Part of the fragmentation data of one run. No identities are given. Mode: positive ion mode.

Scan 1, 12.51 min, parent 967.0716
922.006 (999), 379.922 (167), 760.715 (160), 923.011 (157), 212.965 (145), 592.798 (136), 694.172 (135), 726.806 (127), 658.690 (126), 408.926 (121), 596.986 (121), 450.362 (120), 515.014 (117), 392.880 (115)

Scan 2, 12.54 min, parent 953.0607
922.005 (999), 923.019 (258), 533.908 (143), 736.810 (116), 498.490 (110), 425.847 (100), 428.808 (99), 701.099 (99), 696.783 (96), 663.852 (93), 672.714 (93), 706.802 (93), 405.460 (92), 598.777 (92)

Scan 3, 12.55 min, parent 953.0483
922.013 (999), 922.085 (212), 923.028 (165), 775.349 (148), 536.936 (138), 741.745 (130), 495.911 (127), 683.827 (125), 923.072 (107), 656.741 (102), 491.818 (101), 734.147 (100), 753.670 (100), 753.809 (100)

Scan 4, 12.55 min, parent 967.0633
922.002 (999), 497.973 (158), 460.353 (155), 354.936 (153), 906.884 (124), 748.641 (119), 499.242 (117), 737.692 (108), 454.379 (107), 867.726 (103), 510.492 (101), 516.973 (101), 812.073 (100), 765.329 (98)

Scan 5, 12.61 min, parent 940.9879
229.004 (999), 902.008 (898), 736.740 (856), 452.491 (848), 691.530 (831), 619.917 (772), 661.849 (672), 340.216 (655), 848.713 (646), 718.113 (604), 368.946 (571), 774.591 (554), 781.959 (554), 783.060 (487)

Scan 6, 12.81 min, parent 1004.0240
943.988 (999), 480.987 (109), 546.888 (102), 945.039 (101), 944.992 (93), 510.697 (86), 746.784 (77), 752.702 (70), 702.942 (65), 754.769 (60), 509.821 (58), 629.903 (56), 657.217 (56), 469.027 (54)

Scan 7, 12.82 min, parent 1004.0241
943.993 (999), 922.006 (133), 845.985 (131), 777.791 (112), 922.067 (109), 685.728 (108), 944.965 (96), 890.027 (91), 672.774 (87), 945.031 (82), 586.561 (81), 764.961 (76), 902.000 (76), 803.004 (75)

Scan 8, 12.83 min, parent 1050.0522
922.008 (999), 300.120 (150), 923.016 (143), 175.036 (134), 1011.891 (125), 780.821 (123), 701.869 (122), 672.770 (118), 631.911 (117), 814.724 (117), 305.237 (112), 985.946 (112), 745.675 (108), 647.585 (107)

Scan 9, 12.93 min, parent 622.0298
622.037 (999), 540.003 (130), 368.953 (77), 250.915 (68), 440.408 (65), 418.065 (56), 487.078 (56), 469.141 (55), 553.846 (55), 414.317 (54), 332.226 (52), 420.949 (51), 540.987 (49), 240.081 (48)

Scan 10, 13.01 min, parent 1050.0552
922.020 (999), 923.016 (310), 1011.901 (188), 472.406 (167), 479.087 (167), 1048.022 (163), 512.030 (140), 547.118 (126), 943.967 (105), 1029.917 (97), 521.867 (95), 726.737 (93), 1004.447 (87), 1014.952 (87)

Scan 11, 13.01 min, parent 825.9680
825.964 (999), 823.020 (200), 314.996 (113), 551.862 (107), 700.828 (100), 542.030 (92), 458.933 (88), 431.214 (85), 424.059 (82), 568.853 (82), 520.972 (78), 532.999 (76), 719.083 (76), 533.361 (70)

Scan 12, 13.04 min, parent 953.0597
922.019 (999), 923.019 (238), 213.103 (137), 407.431 (118), 692.721 (115), 760.714 (114), 767.727 (114), 297.933 (112), 727.782 (108), 426.396 (98), 301.211 (94), 778.630 (94), 737.769 (85), 579.021 (83)

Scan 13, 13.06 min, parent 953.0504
922.015 (999), 923.047 (324), 922.979 (236), 402.053 (232), 679.475 (167), 489.473 (165), 522.887 (159), 666.186 (159), 750.103 (159), 924.020 (155), 566.070 (145), 409.475 (139), 368.970 (135), 496.781 (135)

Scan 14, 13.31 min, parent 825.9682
825.963 (999), 261.013 (152), 822.034 (149), 651.155 (142), 824.032 (137), 494.913 (128), 469.898 (123), 663.735 (120), 730.971 (116), 635.208 (110), 651.642 (108), 525.817 (105), 511.944 (103), 459.692 (100)

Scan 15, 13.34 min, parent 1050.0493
922.020 (999), 1048.003 (266), 1047.913 (196), 922.986 (148), 936.992 (148), 567.862 (135), 811.652 (126), 839.658 (124), 1005.988 (117), 768.904 (114), 544.091 (112), 790.005 (97), 869.808 (95), 1013.970 (90)

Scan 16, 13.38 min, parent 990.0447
922.008 (999), 239.051 (187), 923.015 (174), 759.278 (173), 600.747 (136), 617.092 (116), 945.005 (113), 548.871 (109), 407.344 (102), 923.062 (89), 875.764 (87), 713.831 (85), 762.170 (85), 703.680 (84)

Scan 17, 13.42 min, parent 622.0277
622.027 (999), 540.002 (181), 559.025 (129), 295.928 (105), 289.946 (101), 305.930 (98), 475.993 (86), 459.962 (81), 207.980 (67), 479.858 (67), 351.962 (65), 437.301 (65), 466.484 (62), 290.924 (61)

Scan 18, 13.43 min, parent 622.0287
622.032 (999), 539.998 (223), 462.114 (107), 434.484 (101), 338.949 (99), 450.954 (98), 393.962 (95), 491.972 (88), 445.974 (81), 324.851 (77), 366.001 (77), 415.973 (75), 511.105 (72), 365.006 (63)

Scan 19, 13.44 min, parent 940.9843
424.473 (999), 901.993 (781), 442.481 (649), 369.862 (545), 578.919 (528), 751.945 (477), 377.976 (459), 487.184 (385), 862.938 (385), 790.000 (339), 767.073 (321), 635.014 (293), 761.666 (293), 536.911 (287)

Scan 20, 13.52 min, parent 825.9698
825.967 (999), 600.728 (217), 417.927 (150), 632.560 (139), 622.779 (124), 656.964 (106), 437.905 (103), 656.571 (100), 714.242 (97), 438.867 (84), 544.867 (84), 822.029 (82), 487.883 (81), 502.792 (81)

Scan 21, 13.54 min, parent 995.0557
922.010 (999), 923.024 (328), 465.935 (165), 845.999 (86), 923.225 (75), 922.118 (72), 713.682 (70), 863.685 (67), 703.731 (61), 924.006 (60), 454.007 (54), 872.061 (48), 839.011 (46), 726.020 (44)

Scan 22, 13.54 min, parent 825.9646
825.959 (999), 822.017 (238), 576.738 (155), 595.073 (152), 665.860 (149), 474.886 (142), 596.743 (125), 608.776 (125), 823.030 (122), 822.123 (117), 610.322 (108), 620.956 (98), 694.138 (98), 557.755 (90)

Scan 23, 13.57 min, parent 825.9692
825.964 (999), 493.937 (185), 822.015 (162), 634.812 (157), 614.288 (152), 693.937 (145), 694.015 (137), 634.709 (124), 506.918 (120), 594.818 (117), 421.063 (115), 539.834 (115), 418.947 (112), 478.862 (109)

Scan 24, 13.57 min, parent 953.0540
922.000 (999), 923.022 (346), 770.730 (143), 314.986 (128), 757.547 (123), 565.878 (106), 772.104 (106), 660.808 (102), 527.717 (101), 685.365 (94), 748.065 (93), 922.089 (83), 523.022 (80), 922.834 (75)

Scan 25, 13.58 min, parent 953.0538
922.006 (999), 923.011 (209), 923.080 (199), 734.843 (174), 327.230 (170), 275.208 (165), 704.765 (161), 924.010 (149), 619.890 (134), 800.426 (130), 780.749 (123), 451.496 (118), 560.864 (118), 479.800 (116)

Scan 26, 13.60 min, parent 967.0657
922.009 (999), 923.011 (433), 677.987 (180), 530.099 (176), 541.013 (169), 695.969 (145), 602.856 (141), 790.021 (126), 519.502 (124), 736.865 (115), 644.774 (104), 907.685 (102), 592.904 (100), 648.614 (93)

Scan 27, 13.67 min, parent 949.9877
922.012 (999), 945.991 (172), 893.054 (164), 422.964 (144), 442.501 (131), 695.143 (129), 700.905 (128), 922.979 (125), 481.484 (115), 923.022 (98), 665.744 (96), 579.236 (95), 636.606 (85), 861.906 (80)

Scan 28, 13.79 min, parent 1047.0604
922.024 (999), 923.062 (343), 731.033 (182), 697.791 (163), 816.724 (163), 923.013 (159), 924.106 (153), 923.979 (142), 881.878 (140), 778.650 (138), 674.878 (136), 944.046 (130), 617.745 (128), 944.321 (124)

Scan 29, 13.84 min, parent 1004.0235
944.006 (999), 944.984 (392), 922.001 (195), 946.002 (189), 775.290 (152), 698.764 (142), 893.137 (130), 365.973 (118), 474.829 (118), 837.790 (110), 847.959 (105), 610.031 (98), 643.437 (94), 882.014 (92)

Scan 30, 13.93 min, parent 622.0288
622.027 (999), 540.003 (246), 515.897 (93), 558.018 (88), 310.995 (73), 469.432 (71), 477.989 (71), 392.089 (69), 552.793 (66), 319.056 (62), 393.971 (62), 450.875 (61), 309.100 (57), 242.000 (56)

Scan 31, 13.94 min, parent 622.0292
622.024 (999), 540.012 (258), 558.018 (150), 411.888 (118), 455.987 (106), 487.701 (106), 453.929 (93), 392.037 (88), 355.987 (86), 334.928 (81), 469.738 (72), 473.209 (72), 425.761 (68), 474.034 (67)

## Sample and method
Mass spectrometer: maXis
Method: C18 reversed phase, ESI, maXis Q-TOF
Run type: standard
Study: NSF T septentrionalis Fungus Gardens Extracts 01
